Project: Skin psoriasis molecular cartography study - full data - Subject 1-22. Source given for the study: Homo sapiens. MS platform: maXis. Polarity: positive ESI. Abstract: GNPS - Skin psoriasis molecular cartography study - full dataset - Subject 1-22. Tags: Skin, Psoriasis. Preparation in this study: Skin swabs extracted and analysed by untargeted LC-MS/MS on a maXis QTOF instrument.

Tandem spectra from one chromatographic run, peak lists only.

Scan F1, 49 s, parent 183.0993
<moz>95.0493 99.0460 103.0526 123.0458 124.0534 125.0610 136.0748 141.9696 147.0478 165.0556 165.0902 166.0600 167.0666 183.0990</moz>
<i>3 2 2 3 2 5 13 2 2 6 4 3 3 100</i>

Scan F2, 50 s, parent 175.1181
<moz>97.0612 99.0429 112.0858 113.0522 113.0740 116.0672 129.0924 141.0912 155.0586 157.0894 158.0941 159.0766 159.1076 175.1212</moz>
<i>5 12 7 8 8 8 5 42 5 6 8 12 7 100</i>

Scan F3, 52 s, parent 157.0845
<moz>95.0820 97.0631 110.0742 111.0762 112.0802 138.9971 139.0750 140.9496 141.0553 145.0504 152.0248 155.0002 157.0831</moz>
<i>6 8 13 10 6 6 9 3 10 7 5 4 100</i>

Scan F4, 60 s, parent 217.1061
<moz>114.0912 123.0857 155.0680 155.1088 165.0857 166.0928 171.0998 173.0827 183.1033 186.0608 199.0944 201.1133 201.1482 217.1040</moz>
<i>11 9 12 9 20 16 9 14 100 10 28 14 10 90</i>

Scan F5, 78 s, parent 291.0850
<moz>123.0430 123.1198 129.0961 132.0631 139.0410 160.0599 161.0572 165.0524 203.0844 207.0691 255.1669 273.0661 273.0943 289.0907</moz>
<i>81 14 13 28 100 70 16 29 15 24 13 16 17 14</i>

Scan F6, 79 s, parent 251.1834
<moz>99.0821 101.0587 117.0908 157.0860 169.0871 188.1005 189.1676 201.1310 206.0815 233.1751 233.2143 234.9442 235.1076 251.1868</moz>
<i>85 39 52 36 65 39 31 36 34 51 33 36 56 100</i>

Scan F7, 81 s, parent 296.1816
<moz>109.1010 136.0798 139.0711 155.0483 160.0559 166.0964 181.0858 183.1001 184.1022 233.1921 255.9314 261.0810 278.1192 279.1725</moz>
<i>6 6 4 5 4 5 10 100 18 5 4 4 4 5</i>

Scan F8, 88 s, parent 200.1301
<moz>85.0221 101.0647 135.0737 140.0459 155.1067 164.0656 165.1037 167.0690 181.0829 183.0594 183.1077 183.1800 188.0874 200.1278</moz>
<i>5 5 4 13 9 5 4 9 16 5 11 5 5 100</i>

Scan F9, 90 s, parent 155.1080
<moz>90.9465 95.0469 95.0854 107.0900 109.0984 111.0813 113.9624 117.9392 131.9726 135.9520 136.0687 137.0955 138.0928 155.1055</moz>
<i>13 14 18 14 23 16 16 12 13 16 14 20 13 100</i>

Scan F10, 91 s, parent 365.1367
<moz>99.0802 115.0713 157.1197 167.0709 170.0625 175.1662 179.0739 185.0789 188.0698 223.0944 310.0468 349.2577 363.2089 365.1391</moz>
<i>9 8 25 17 9 7 7 15 16 13 8 23 8 100</i>

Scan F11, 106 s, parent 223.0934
<moz>120.0822 141.0874 145.9907 151.0733 161.0719 167.0768 178.1205 179.0710 183.1416 187.1443 205.0128 207.1042 207.1350 223.0939</moz>
<i>3 2 2 3 2 2 3 4 2 2 2 2 7 100</i>

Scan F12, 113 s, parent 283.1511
<moz>97.0556 109.1003 169.0768 187.1156 192.0453 193.0869 199.1749 213.0431 223.0891 263.0775 265.1437 265.1996 266.1418 283.1540</moz>
<i>6 6 7 6 7 7 6 6 16 6 20 6 7 100</i>

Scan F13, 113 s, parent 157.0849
<moz>75.0467 103.0043 111.0820 112.1150 113.0566 120.9801 129.0811 139.0749 139.1183 141.0866 157.0839</moz>
<i>15 15 30 11 11 12 14 48 5 11 100</i>

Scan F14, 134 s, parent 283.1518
<moz>99.0459 133.0837 137.0695 143.1038 167.0717 181.0502 207.0986 225.1113 249.1498 253.0896 265.1458 267.1630 281.1332 283.1509</moz>
<i>7 6 6 4 6 5 5 4 9 5 8 6 12 100</i>

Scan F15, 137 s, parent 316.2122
<moz>102.0915 149.0597 182.0567 185.0836 194.0578 197.0827 209.0822 221.0812 227.0901 251.0921 263.0903 281.1015 299.1141 316.2127</moz>
<i>32 54 10 7 22 24 34 6 25 8 16 27 11 100</i>

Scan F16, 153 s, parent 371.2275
<moz>89.0643 133.0921 134.0912 137.0602 145.0633 150.0935 177.1136 243.1469 283.1784 319.2039 324.1824 369.1402 369.1840 369.2178</moz>
<i>27 30 29 26 29 26 77 34 27 26 23 32 100 31</i>

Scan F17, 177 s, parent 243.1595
<moz>99.0440 107.0854 125.0971 143.1062 161.0979 165.0911 183.1015 207.0990 207.1372 209.1148 225.1127 225.1478 227.1278 243.1611</moz>
<i>18 33 55 100 17 17 41 20 35 21 31 39 19 62</i>

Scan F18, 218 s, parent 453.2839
<moz>155.0706 173.0823 217.1066 239.0907 261.1315 267.1602 305.1587 393.2000 417.2058 433.2573 435.2724 437.2369 451.2648 453.2800</moz>
<i>8 18 10 4 9 4 4 3 3 4 4 14 41 100</i>

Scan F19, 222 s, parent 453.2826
<moz>125.0942 155.1041 249.1462 267.1227 267.1539 393.1933 433.2168 433.2521 434.2600 435.2726 436.2720 451.2336 451.2663 453.2819</moz>
<i>2 2 2 2 3 1 1 6 2 8 3 17 49 100</i>

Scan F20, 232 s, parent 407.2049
<moz>125.0948 141.0896 157.1213 161.0934 167.1084 249.1107 251.1252 257.0464 299.1633 335.1795 391.2077 405.1910 405.2215 407.2053</moz>
<i>8 6 8 8 9 9 10 6 7 7 7 24 15 100</i>

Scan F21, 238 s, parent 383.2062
<moz>99.0448 123.0786 140.1165 209.1240 267.1570 283.1586 349.2016 351.2158 363.2202 365.1990 367.2746 381.1886 381.2228 383.2096</moz>
<i>63 23 24 32 32 26 33 24 23 23 24 66 100 80</i>

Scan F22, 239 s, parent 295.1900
<moz>171.1151 197.1279 199.0754 209.1183 211.0706 213.0901 237.0925 259.2019 277.1757 279.1373 279.1985 293.1776 293.2109 295.1866</moz>
<i>16 20 19 73 20 18 59 22 16 79 22 48 19 100</i>

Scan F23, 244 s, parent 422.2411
<moz>123.0819 141.0945 177.1138 217.1080 217.1370 227.1276 243.1202 385.2247 385.2577 387.1999 389.1984 403.2270 403.2657 420.2432</moz>
<i>24 25 27 32 24 35 37 100 28 83 24 34 34 44</i>

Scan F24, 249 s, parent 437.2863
<moz>123.0426 167.0703 182.0928 208.0725 223.0987 237.1117 335.1875 377.2290 385.2394 401.2610 417.2644 419.2804 435.2681 437.2870</moz>
<i>3 4 2 2 2 4 2 4 3 4 5 4 73 100</i>

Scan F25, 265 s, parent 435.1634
<moz>125.0947 135.0791 155.0717 209.0821 213.1139 217.1421 377.2314 401.2325 417.2250 417.2625 418.2277 433.2145 433.2559 435.1621</moz>
<i>8 7 22 8 8 14 7 7 9 11 7 48 100 44</i>

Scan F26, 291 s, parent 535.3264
<moz>184.0728 227.1270 335.1847 359.2051 369.2311 387.2332 419.2394 433.2583 477.2825 501.3234 519.3174 520.3244 533.3101 535.3230</moz>
<i>9 7 7 7 8 6 23 6 12 7 7 7 46 100</i>

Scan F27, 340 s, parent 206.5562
<moz>105.0339 122.1028 137.0105 149.1290 155.1106 160.9860 161.1328 179.0036 183.1221 186.0431 197.0066 198.0188 204.0567</moz>
<i>100 10 12 11 15 11 17 13 21 17 34 14 19</i>

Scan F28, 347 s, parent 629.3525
<moz>189.1134 227.1277 253.1430 415.2344 423.2367 441.2531 453.2473 593.3278 595.3493 611.3496 612.3520 613.3521 626.3557 629.3582</moz>
<i>42 100 49 32 49 63 29 51 26 52 29 28 26 27</i>

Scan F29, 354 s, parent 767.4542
<moz>227.1248 231.1459 353.2311 367.2044 379.2466 387.2374 425.2162 437.2151 577.3327 579.3522 729.4084 764.4545 765.4346 767.4508</moz>
<i>7 3 7 5 3 4 4 6 5 9 4 7 38 100</i>

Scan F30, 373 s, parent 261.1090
<moz>133.0473 155.0702 189.1072 192.1055 207.1360 209.1566 217.1464 225.1554 227.1693 232.1612 243.1182 245.1400 245.2277 261.1103</moz>
<i>6 6 5 5 9 8 6 5 13 6 5 8 6 100</i>

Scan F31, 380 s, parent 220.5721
<moz>95.0832 105.0344 117.0897 119.0468 135.0807 137.0997 160.9872 163.0741 163.1030 179.0058 199.1263 200.0612 209.0638 215.0231</moz>
<i>11 100 9 12 8 13 18 51 10 9 10 15 26 56</i>

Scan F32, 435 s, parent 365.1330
<moz>99.0822 117.0939 119.0847 151.1009 157.1209 305.1716 329.2408 347.2230 347.2747 347.3176 349.2606 363.2143 363.2931 365.1370</moz>
<i>7 13 7 6 7 6 6 6 7 13 19 6 6 100</i>

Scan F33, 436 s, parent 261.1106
<moz>101.0602 109.1141 177.1741 178.1253 203.1782 207.1332 209.1540 219.1690 225.1481 227.1267 227.1721 245.2241 261.1114</moz>
<i>12 5 6 7 7 6 3 6 8 6 6 4 100</i>

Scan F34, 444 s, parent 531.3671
<moz>195.1328 227.1272 233.1140 235.1264 245.1356 261.1453 313.2713 319.2263 321.2431 322.2559 329.2141 529.2742 529.3491 531.3673</moz>
<i>7 9 13 8 8 7 6 7 10 8 8 14 21 100</i>

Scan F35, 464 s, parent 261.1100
<moz>93.0701 109.0607 109.0998 127.0749 143.0939 208.1412 209.1669 225.1444 227.1703 228.1676 241.1802 242.2064 243.2327 261.1113</moz>
<i>11 7 8 8 7 8 9 7 13 5 7 5 6 100</i>

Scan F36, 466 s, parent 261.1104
<moz>95.0519 133.0985 164.0773 169.0880 173.1343 183.1007 225.1477 227.1353 227.1619 243.1559 244.1566 259.1468 261.1122</moz>
<i>6 9 8 7 6 10 7 9 4 7 7 7 100</i>

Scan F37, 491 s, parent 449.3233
<moz>133.0865 138.0657 149.0933 161.0973 181.0810 203.0225 219.2036 395.3703 413.3741 431.3561 433.3387 447.3012 447.3497 449.3238</moz>
<i>2 2 2 1 2 2 2 2 3 2 2 15 5 100</i>

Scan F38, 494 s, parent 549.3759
<moz>165.0922 165.1251 181.1207 197.1148 235.1223 267.1561 277.1841 279.1585 311.2892 327.2874 339.2854 532.4500 547.3607 549.3768</moz>
<i>4 3 3 2 2 3 3 2 3 3 3 4 20 100</i>

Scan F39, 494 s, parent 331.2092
<moz>105.0378 105.0677 137.1350 149.0597 150.0671 167.1417 203.1776 259.1728 265.2574 312.2927 315.1185 315.1962 329.1936 331.2100</moz>
<i>3 3 4 38 4 4 3 3 4 5 3 3 5 100</i>

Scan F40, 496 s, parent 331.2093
<moz>91.0529 93.0379 105.0330 113.0739 149.0600 150.0632 199.0397 251.2056 261.1125 265.1347 313.2950 321.0633 329.1900 331.2107</moz>
<i>2 5 3 3 39 4 2 3 3 2 5 3 9 100</i>

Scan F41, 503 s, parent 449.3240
<moz>97.0648 107.0847 145.1055 163.1494 193.1187 195.1258 391.3369 411.3435 413.3377 414.3384 431.3501 447.2953 447.3932 449.3228</moz>
<i>4 3 3 5 3 3 6 3 5 3 3 23 4 100</i>

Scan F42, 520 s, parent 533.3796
<moz>175.1369 193.1254 195.0977 212.1408 249.1094 251.1287 277.1420 277.1725 279.1491 342.3048 425.3219 467.3755 531.3614 533.3811</moz>
<i>2 4 3 2 2 3 4 3 2 3 3 2 17 100</i>
